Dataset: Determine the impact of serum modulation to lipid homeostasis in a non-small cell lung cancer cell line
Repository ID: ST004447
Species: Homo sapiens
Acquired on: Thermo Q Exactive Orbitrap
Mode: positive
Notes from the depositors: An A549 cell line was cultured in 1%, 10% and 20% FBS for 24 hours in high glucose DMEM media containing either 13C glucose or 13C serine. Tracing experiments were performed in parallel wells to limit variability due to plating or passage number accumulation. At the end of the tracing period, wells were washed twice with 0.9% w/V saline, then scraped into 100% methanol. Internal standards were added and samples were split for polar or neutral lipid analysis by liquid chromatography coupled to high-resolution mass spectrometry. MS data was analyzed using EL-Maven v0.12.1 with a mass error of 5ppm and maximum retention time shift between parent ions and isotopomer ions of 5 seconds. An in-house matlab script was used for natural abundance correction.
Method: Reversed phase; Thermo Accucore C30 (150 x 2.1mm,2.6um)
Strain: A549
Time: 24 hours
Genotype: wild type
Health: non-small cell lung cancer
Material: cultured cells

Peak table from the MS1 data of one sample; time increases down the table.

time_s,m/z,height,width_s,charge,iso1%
1525,863.838,2.7e5,8,1,79
1525,857.757,2.1e5,8,1,69
1525,859.824,1.2e5,6,-,-
1525,875.878,5.8e5,6,1,63
1525,855.811,4.2e5,7,1,53
1525,887.918,4.1e5,6,1,52
1525,895.945,3.0e5,7,1,41
1525,721.591,1.3e5,6,-,-
1526,910.822,1.6e5,8,1,75
1526,899.957,1.2e5,6,-,-
1526,886.915,2.4e5,6,-,-
1527,923.865,1.1e5,7,1,63
1527,927.879,1.0e5,5,-,-
1528,913.833,1.5e5,8,1,78
1534,747.604,1.6e5,8,1,54
1535,1032.894,9.8e4,8,-,-
1536,721.590,1.3e5,7,1,54
1537,692.633,2.3e5,9,1,58
1538,918.849,9.9e4,14,-,-
1541,921.858,1.5e5,10,1,57
1543,865.832,3.3e5,8,1,47
1543,873.859,1.1e5,8,1,64
1544,862.822,4.4e5,8,1,61
1544,593.569,1.8e5,557,1,43
1544,875.865,1.2e5,9,1,80
1544,879.879,1.1e5,7,1,50
1546,640.696,1.2e5,21,-,-
1546,892.832,1.1e5,8,1,61
1546,912.837,1.4e5,9,1,71
1546,895.842,1.3e5,8,-,-
1546,567.554,1.0e5,19,-,-
1548,1277.259,1.9e5,5,1,88
1548,563.541,1.1e5,9,-,-
1549,652.602,3.1e5,8,1,43
1549,861.890,1.8e5,9,1,66
1550,836.806,5.3e5,8,1,65
1550,839.816,3.4e5,8,1,52
1550,1270.215,2.9e5,5,1,101
1550,853.864,2.0e5,8,1,62
1550,847.843,1.7e5,8,1,74
1550,857.877,1.2e5,8,1,80
1550,865.903,1.1e5,9,-,-
1550,845.835,1.0e5,9,-,-
1550,849.849,2.3e5,8,1,70
1550,859.883,1.4e5,9,1,66
1550,867.819,1.3e5,6,-,-
1551,650.634,1.1e5,8,-,-
1551,645.557,3.3e5,7,1,49
1551,1263.170,1.8e5,6,1,106
1552,866.815,2.0e5,8,-,-
1552,652.642,1.1e5,7,-,-
1555,813.801,1.1e5,8,1,54
1555,810.790,2.0e5,6,1,51
1555,1289.186,1.0e5,7,1,110
1556,837.880,1.2e5,6,1,54
1557,835.875,1.0e5,6,-,-
1557,671.573,4.3e5,7,1,50
1557,961.889,2.0e5,13,-,-
1557,1348.261,1.8e5,6,1,101
1557,973.929,1.2e5,14,1,70
1558,963.896,2.4e5,12,1,66
1558,958.878,2.3e5,13,1,74
1558,1381.318,1.0e5,4,1,109
1558,971.922,1.0e5,13,1,65
1558,704.632,7.1e5,8,1,49
1558,720.606,1.7e5,6,1,48
1558,727.709,1.3e5,5,1,52
1558,977.943,1.2e5,13,-,-
1559,962.892,1.7e5,10,-,-
1561,692.633,6.2e5,15,1,49
1561,979.950,1.2e5,13,-,-
1561,958.951,1.0e5,10,-,-
1561,935.874,3.4e5,11,-,-
1561,933.867,2.4e5,11,1,65
1561,952.930,1.8e5,10,-,-
1562,947.914,3.2e5,11,1,58
1562,941.894,1.6e5,13,1,70
1562,614.587,1.4e5,8,-,-
1562,940.890,1.6e5,10,-,-
1562,963.967,1.5e5,11,1,57
1562,959.953,1.5e5,11,1,61
1562,967.980,1.0e5,12,-,-
1563,937.880,4.0e5,11,1,57
1563,932.864,3.7e5,11,-,-
1563,945.907,2.4e5,11,1,78
1563,953.934,2.4e5,12,1,56
1563,950.924,2.1e5,12,-,-
1563,957.946,1.3e5,12,-,-
1564,730.648,4.2e5,7,1,52
1564,951.927,3.0e5,11,-,-
1564,936.877,2.5e5,11,-,-
1564,943.900,1.7e5,10,1,84
1565,949.920,3.0e5,11,-,-
1565,939.887,2.5e5,12,-,-
1565,961.960,1.5e5,12,-,-
1566,718.649,5.3e5,6,1,49
1567,723.604,1.0e5,5,-,-
1568,935.945,2.7e5,9,1,61
1568,912.868,2.1e5,9,-,-
1569,921.898,4.8e5,8,1,56
1569,909.858,4.4e5,8,1,57
1569,926.915,2.0e5,9,-,-
1569,918.888,1.8e5,9,-,-
1569,928.921,1.7e5,9,-,-
1569,915.879,1.4e5,10,1,74
1569,914.875,1.2e5,7,-,-
1569,919.892,3.3e5,9,1,67
1569,937.952,2.8e5,9,1,51
1569,931.931,2.7e5,9,1,55
1569,694.639,1.8e5,14,-,-
1570,906.848,4.6e5,8,1,61
1570,929.925,2.2e5,10,1,75
1570,941.965,1.6e5,9,1,43
1571,925.912,4.3e5,8,-,-
1571,927.919,3.2e5,9,-,-
1571,913.871,2.0e5,9,-,-
1571,917.885,2.0e5,9,-,-
1574,907.923,2.1e5,8,1,62
1575,881.836,6.3e5,9,1,31
1575,897.890,2.0e5,8,1,68
1575,895.883,2.0e5,8,-,-
1575,905.916,1.8e5,7,1,65
1575,893.876,1.8e5,8,1,55
1575,901.903,1.4e5,8,-,-
1575,911.936,1.9e5,8,1,51
1575,903.910,1.5e5,6,1,61
1575,885.849,1.4e5,8,1,41
1575,915.949,1.3e5,6,1,50
1576,885.788,1.3e5,10,1,68
1576,921.970,9.8e4,8,-,-
1576,744.665,2.1e5,13,1,53
1577,896.885,1.2e5,8,-,-
1580,654.618,5.7e5,7,1,43
1583,680.633,1.1e5,7,-,-
1583,1060.925,1.0e5,9,1,82
1585,789.853,1.2e5,6,-,-
1586,770.680,7.8e5,7,1,59
1586,547.531,1.1e5,427,-,-
1587,774.694,3.2e5,7,1,42
1587,343.295,2.1e5,503,-,-
1587,498.469,1.2e5,551,-,-
1594,360.362,1.1e5,440,-,-
1601,864.838,2.4e5,8,-,-
1601,879.888,1.1e5,7,1,52
1603,867.848,1.7e5,8,1,56
1603,865.841,1.7e5,7,-,-
1603,881.893,1.0e5,7,1,66
1605,988.915,1.1e5,13,-,-
1605,1333.321,2.1e5,6,1,95
1605,993.933,2.0e5,13,1,64
1605,992.929,1.5e5,12,-,-
1605,1005.972,1.4e5,13,-,-
1607,680.632,4.0e5,8,1,48
1607,989.919,2.5e5,10,1,69
1607,986.910,2.4e5,13,-,-
1607,995.940,1.7e5,12,1,56
1608,1331.231,1.7e5,6,1,88
1608,1007.979,1.3e5,15,1,66
1608,1378.325,1.0e5,70,-,-
1608,1326.277,7.5e5,6,1,97
1608,680.673,2.1e5,8,1,50
1608,838.821,1.6e5,8,1,56
1608,987.913,1.5e5,12,-,-
1608,1001.960,1.2e5,15,-,-
1608,1006.976,1.1e5,15,-,-
1608,696.665,1.1e5,8,1,70
1608,390.110,1.0e5,480,-,-
1609,1325.191,2.4e5,6,1,65
1609,974.941,1.7e5,9,-,-
1609,332.331,1.0e5,528,-,-
1609,684.687,1.4e5,8,-,-
1609,1333.280,1.4e5,3,-,-
1609,677.662,1.1e5,17,-,-
1609,676.660,1.0e5,6,-,-
1610,678.666,2.1e5,7,1,47
1610,971.932,1.6e5,9,1,86
1610,689.562,1.3e5,9,1,67
1611,977.951,3.0e5,9,1,59
1611,975.945,2.7e5,10,1,69
1611,963.904,2.6e5,10,1,78
1611,1324.188,2.4e5,7,-,-
1611,1003.966,1.2e5,17,-,-
1611,994.005,1.2e5,10,1,54
1611,672.645,9.9e4,8,-,-
1611,960.894,2.6e5,14,1,64
1611,967.918,2.1e5,10,1,63
1611,973.938,2.0e5,10,-,-
1611,985.978,1.4e5,10,1,63
1611,1323.245,1.4e5,6,-,-
1611,989.991,1.2e5,10,1,62
1611,443.340,1.2e5,595,-,-
1612,694.649,3.5e5,8,1,59
1612,440.321,3.0e5,983,1,22
1612,981.965,2.0e5,11,1,71
1612,249.184,9.9e4,536,-,-
1613,991.997,1.3e5,12,-,-
1615,961.969,1.1e5,19,-,-
1615,424.363,1.1e5,588,-,-
1617,720.664,1.6e5,8,1,63
1617,947.923,9.9e4,20,1,81
